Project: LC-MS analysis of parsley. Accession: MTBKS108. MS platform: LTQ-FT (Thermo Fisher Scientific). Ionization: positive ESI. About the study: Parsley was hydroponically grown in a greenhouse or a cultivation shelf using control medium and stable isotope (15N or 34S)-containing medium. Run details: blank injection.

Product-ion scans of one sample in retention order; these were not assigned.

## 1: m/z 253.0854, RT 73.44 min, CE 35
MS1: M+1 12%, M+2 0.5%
128.9754 118
129.9671 147
130.9961 94
151.0219 619
151.8721 999
152.9991 904
180.0892 60
187.1264 66
198.0905 78
199.2316 54
226.0629 93
227.1076 182
239.0585 206
240.0544 345

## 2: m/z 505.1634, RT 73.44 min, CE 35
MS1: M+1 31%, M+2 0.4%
253.0683 567
254.1509 999
255.2490 611
291.0666 171
323.2814 119
334.8974 135
363.2373 103
365.1758 157
398.7343 110
446.9417 125
449.3197 322
463.0116 136
488.8694 480
489.6975 114

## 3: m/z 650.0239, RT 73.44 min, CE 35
308.1296 37
351.9838 75
398.0458 999
524.1522 418
603.8853 144

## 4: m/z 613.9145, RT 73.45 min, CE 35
239.1686 403
251.3024 261
325.1581 265
339.3185 321
361.1863 999
362.1882 423
499.2082 287
511.3718 353
539.3792 247
553.0352 320
567.3298 357
568.2604 350
594.9285 579
596.0091 771

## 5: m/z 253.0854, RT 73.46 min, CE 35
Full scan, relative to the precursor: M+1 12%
129.9944 133
131.0473 77
150.9472 792
152.0166 999
152.9743 834
153.8795 76
168.1807 50
169.2058 80
187.0992 48
226.0970 70
227.1044 94
237.2111 67
239.0621 208
240.1304 334

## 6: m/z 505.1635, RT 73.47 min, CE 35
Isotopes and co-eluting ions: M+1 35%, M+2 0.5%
253.1567 277
254.2116 999
255.0725 546
335.1675 125
349.2440 157
419.1991 81
433.2622 143
447.2446 294
448.5363 142
449.3598 193
461.1811 118
462.3246 179
488.3681 139
489.3678 537

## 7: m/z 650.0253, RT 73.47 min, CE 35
308.0107 59
351.9899 183
397.9888 999
524.0493 574
604.0408 121

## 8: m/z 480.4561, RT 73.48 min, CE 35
210.2325 738
265.9665 535
277.3369 500
352.0734 406
406.2676 722
423.2914 670
434.4190 990
435.2638 417
439.2231 708
444.7481 868
446.5219 462
461.7593 975
463.4539 999
471.1371 435

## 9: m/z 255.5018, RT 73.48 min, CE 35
130.0132 148
130.9517 62
151.0215 305
152.0102 861
153.0256 999
153.9066 78
155.0680 44
168.0609 39
195.2431 37
199.1122 143
226.8670 251
237.1271 117
239.1136 39
240.0354 254

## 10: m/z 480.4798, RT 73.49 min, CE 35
293.3454 539
307.9389 171
381.3330 369
392.0497 262
402.3954 297
403.3602 158
406.4153 199
415.9498 168
422.3485 655
434.3409 170
438.9105 174
443.6535 171
462.3535 999
463.4033 989

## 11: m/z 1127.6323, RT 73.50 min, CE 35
626.2504 646
1096.1533 999

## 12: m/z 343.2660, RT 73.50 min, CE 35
307.1193 56
325.2389 999

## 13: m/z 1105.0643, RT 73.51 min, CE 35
326.9963 249
437.4935 201
653.6529 735
661.6538 477
691.8193 344
969.0973 999
1050.6855 396

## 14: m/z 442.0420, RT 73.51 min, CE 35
251.2228 363
253.1106 389
309.2809 653
325.3719 414
367.2791 411
368.0848 416
370.0381 429
381.3067 632
386.0244 557
401.3611 905
411.0820 470
423.1966 999
424.3455 696
426.0191 428

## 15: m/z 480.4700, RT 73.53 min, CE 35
244.2704 355
253.2791 343
293.1075 265
308.3484 200
359.0806 176
364.3287 270
383.1521 257
391.2139 311
395.1988 239
404.4289 370
438.3689 248
444.8740 230
462.2719 999
463.1290 913

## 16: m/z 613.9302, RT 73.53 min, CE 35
285.2603 603
365.3243 999
381.2969 731
423.1198 478
425.3611 652
437.2277 672
469.4037 519
482.7526 603
539.2485 581
553.3914 542
555.3855 757
581.3207 482
595.2379 744
596.0500 840

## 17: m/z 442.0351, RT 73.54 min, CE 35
177.8046 202
281.1135 217
292.2067 197
293.3508 185
309.2319 367
353.2734 210
361.3805 247
367.2716 310
381.4161 294
383.2112 172
413.9626 127
423.3697 999
424.4365 388
425.2789 143

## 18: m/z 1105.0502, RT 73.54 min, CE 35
810.3784 223
851.3964 281
1063.9678 999
1085.9807 230

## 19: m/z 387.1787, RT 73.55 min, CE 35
118.9324 580
126.9594 337
134.9333 208
245.0479 181
255.0555 429
263.0636 731
267.1077 165
271.3229 172
280.9451 761
299.1972 180
311.1859 374
351.0500 282
355.1786 303
369.3450 999

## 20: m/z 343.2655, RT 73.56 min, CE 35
307.2394 53
324.6714 95
325.2794 999

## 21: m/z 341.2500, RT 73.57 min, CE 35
120.9769 31
247.2785 49
323.2651 999

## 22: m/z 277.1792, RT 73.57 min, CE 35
235.1125 999

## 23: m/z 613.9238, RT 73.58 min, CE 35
253.0882 368
397.2723 361
423.4339 676
481.4498 387
500.5336 370
539.4248 660
553.5184 835
555.3610 999
556.3435 381
566.7974 326
569.4754 408
579.3052 392
595.4966 515
596.3702 761

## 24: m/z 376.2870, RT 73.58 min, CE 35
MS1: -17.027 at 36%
121.1575 146
127.1204 83
137.0536 117
140.9129 164
152.1330 112
175.0975 160
248.2473 120
335.0985 212
341.0323 193
345.0984 99
358.1971 678
359.0581 999
366.9850 182
367.7392 191

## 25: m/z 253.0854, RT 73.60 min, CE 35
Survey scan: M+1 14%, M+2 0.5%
102.9834 31
128.9588 113
150.9964 999
151.9015 38
197.1207 63
225.2032 89
238.0674 149
239.1346 37

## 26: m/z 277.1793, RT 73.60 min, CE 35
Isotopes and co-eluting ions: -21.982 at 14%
235.1358 999

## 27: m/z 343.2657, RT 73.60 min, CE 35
307.2852 40
325.2281 999

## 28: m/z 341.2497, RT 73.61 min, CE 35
120.9416 32
135.0774 46
247.2840 62
323.2249 999

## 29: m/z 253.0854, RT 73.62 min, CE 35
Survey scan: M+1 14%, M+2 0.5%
102.9403 30
128.9094 100
150.9323 999
169.1583 31
197.2503 56
225.0670 87
237.9804 166

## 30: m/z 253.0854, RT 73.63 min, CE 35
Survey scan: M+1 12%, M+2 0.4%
128.8816 102
150.9624 999
151.9823 49
167.0989 37
185.1627 35
197.1136 37
225.1728 177
238.1112 173

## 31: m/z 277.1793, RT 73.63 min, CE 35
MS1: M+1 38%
235.1513 999

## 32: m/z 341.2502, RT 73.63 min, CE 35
135.0969 44
247.3078 43
305.2656 40
323.2323 999

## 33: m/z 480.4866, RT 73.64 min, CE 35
253.1515 655
260.0152 275
332.2859 254
337.1206 352
350.2538 399
386.2284 312
397.1576 299
410.3858 293
422.5183 530
423.4123 694
434.2253 748
444.4622 631
462.0952 802
463.0625 999

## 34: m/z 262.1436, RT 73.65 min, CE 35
145.9360 107
188.0309 34
202.0641 250
203.1992 91
206.0042 999
246.0804 41
247.0947 595

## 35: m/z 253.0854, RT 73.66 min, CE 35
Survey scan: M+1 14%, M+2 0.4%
129.0328 116
130.0469 41
150.9503 999
152.0307 337
179.0268 45
196.9978 55
225.0691 99
226.0593 81
238.0512 135
239.0946 76

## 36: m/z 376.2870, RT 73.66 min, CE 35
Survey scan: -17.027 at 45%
123.0421 159
125.0036 383
135.0010 260
160.9897 155
193.0315 127
195.2486 138
259.0738 135
292.0563 127
302.1571 238
312.1471 267
331.2384 264
340.9527 224
341.6833 142
358.4114 999

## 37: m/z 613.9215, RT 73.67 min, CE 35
355.2700 416
367.2465 431
369.2043 299
383.1260 302
407.2731 387
411.4117 334
413.3312 292
467.4731 357
525.3806 535
553.4927 305
554.4659 324
568.4958 336
586.2134 556
595.1031 999

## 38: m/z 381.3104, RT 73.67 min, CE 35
311.3484 91
328.3220 305
329.3640 183
346.2940 999
347.3177 138
363.2709 794
364.2219 575

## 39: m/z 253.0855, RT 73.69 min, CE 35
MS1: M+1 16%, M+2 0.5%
102.9891 33
129.0861 102
129.9140 61
151.0269 999
152.0609 437
185.0882 35
186.2130 47
196.9300 32
197.9814 41
225.0795 74
226.0900 112
238.0855 132
239.1288 166
251.2882 33

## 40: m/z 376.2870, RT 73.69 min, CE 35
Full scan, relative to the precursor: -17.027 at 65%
141.1513 98
176.2167 116
206.0701 178
213.2055 105
215.0140 121
228.0608 113
293.0748 158
303.1015 111
318.9015 228
341.0062 192
345.1375 177
358.2119 999
359.3592 777
361.1624 213

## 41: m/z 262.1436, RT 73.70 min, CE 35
146.0002 116
202.0866 330
203.1854 99
206.0552 999
247.0915 681

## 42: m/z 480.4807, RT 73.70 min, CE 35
250.0174 363
352.1483 360
364.3370 435
373.4122 309
379.1284 775
406.3878 417
416.7973 338
419.7537 287
429.2571 279
434.2193 435
444.7199 435
461.7845 623
462.5010 999
463.3405 555

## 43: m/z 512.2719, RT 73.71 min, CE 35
185.2248 194
197.1634 213
250.0430 204
424.3309 625
441.5058 167
452.2610 341
454.7306 207
466.1400 187
471.4886 201
480.5545 174
483.4645 188
494.2966 999
495.2081 246
503.2444 237

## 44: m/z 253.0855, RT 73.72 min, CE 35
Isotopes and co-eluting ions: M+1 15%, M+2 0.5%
129.0271 90
150.9227 999
151.9117 315
179.0436 31
197.0066 51
225.1737 82
226.1012 52
238.0170 143
239.1786 109

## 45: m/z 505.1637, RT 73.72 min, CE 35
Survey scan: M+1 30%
253.1671 999
269.1749 118
278.8360 76
285.2607 173
387.3961 60
403.2367 93
417.2330 84
445.7321 81
447.3760 163
461.3017 79
478.1060 64
486.7338 249
487.3553 523
488.4244 74

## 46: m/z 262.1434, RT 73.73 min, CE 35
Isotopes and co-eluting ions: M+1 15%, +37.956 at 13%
146.0669 119
187.9988 33
202.0910 266
203.1017 97
206.0531 999
247.0345 670

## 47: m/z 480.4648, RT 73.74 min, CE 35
170.9845 197
253.1194 127
307.2011 126
322.1870 132
376.0136 172
390.8787 146
409.2691 122
419.7532 233
421.2239 282
422.0782 125
434.2459 296
445.2199 127
462.1779 999
463.1584 248

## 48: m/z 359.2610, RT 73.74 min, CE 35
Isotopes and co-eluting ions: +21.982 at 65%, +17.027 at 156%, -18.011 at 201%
250.9680 32
270.2781 38
271.1344 71
301.2697 45
313.2744 68
315.1820 36
323.3314 52
324.2495 30
329.2397 32
330.8135 32
341.2647 999

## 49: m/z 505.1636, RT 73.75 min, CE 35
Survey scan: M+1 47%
155.1345 38
253.0861 999
313.1462 45
359.4363 44
375.3187 52
398.6891 54
420.4556 36
443.2495 67
447.1356 244
459.7093 81
463.8131 64
487.0414 472
488.0356 74
489.1632 60

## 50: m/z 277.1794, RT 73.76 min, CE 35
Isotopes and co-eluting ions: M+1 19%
235.1822 220
236.1685 999

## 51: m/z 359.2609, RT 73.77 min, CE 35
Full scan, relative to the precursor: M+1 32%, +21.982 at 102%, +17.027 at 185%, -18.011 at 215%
225.0961 40
265.1119 65
271.2050 70
296.2615 35
304.2068 36
315.3159 32
323.4028 133
341.2383 999
342.0808 48

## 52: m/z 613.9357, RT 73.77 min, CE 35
237.1388 462
310.9665 505
353.3167 355
367.2531 366
381.1438 368
425.1205 622
480.2625 485
483.3080 599
497.5146 414
523.3522 565
553.3560 999
595.3201 617
596.4734 391
603.7988 674

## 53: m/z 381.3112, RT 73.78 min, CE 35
311.2814 55
321.2479 54
328.2820 284
329.2622 209
346.3479 939
347.3294 92
363.2710 999
364.3549 549

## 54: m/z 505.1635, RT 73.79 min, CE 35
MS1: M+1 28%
252.9820 999
297.1465 74
305.3095 75
318.3771 81
333.0906 139
365.2647 90
403.4099 97
417.2603 157
456.2740 79
463.9101 86
476.4728 99
486.4970 177
487.4168 330
488.5350 199

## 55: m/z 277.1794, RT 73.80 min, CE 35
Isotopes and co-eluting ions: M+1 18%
235.1479 291
236.1360 999

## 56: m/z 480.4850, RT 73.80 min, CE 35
158.9407 149
235.1813 157
294.2023 302
321.3102 186
348.1753 330
393.2931 288
406.1925 213
418.3388 170
434.4585 176
437.5108 155
444.5021 448
462.2468 999
463.2018 625
463.8498 161

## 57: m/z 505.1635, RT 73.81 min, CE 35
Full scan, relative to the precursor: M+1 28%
198.9795 271
253.1616 537
254.1831 578
389.2670 229
418.5025 237
447.2853 421
448.2716 461
453.6516 213
459.5050 263
470.2404 316
486.1328 195
487.8100 999
488.5394 245
489.3344 284

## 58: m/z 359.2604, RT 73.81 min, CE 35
135.0262 35
147.1500 39
164.9488 42
223.1902 31
247.2140 32
251.2821 55
264.3038 31
270.3039 32
271.1209 62
300.8969 42
315.2090 63
323.2695 79
331.1242 35
341.2587 999

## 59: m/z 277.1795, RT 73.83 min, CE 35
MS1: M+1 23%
235.1736 277
236.1532 999

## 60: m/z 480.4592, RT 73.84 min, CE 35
165.0727 253
225.1484 290
253.0432 270
323.3618 243
349.2861 401
367.3969 345
392.4270 305
420.0429 479
421.3061 285
422.2306 440
423.2355 252
444.2370 450
462.4726 999
463.4067 254
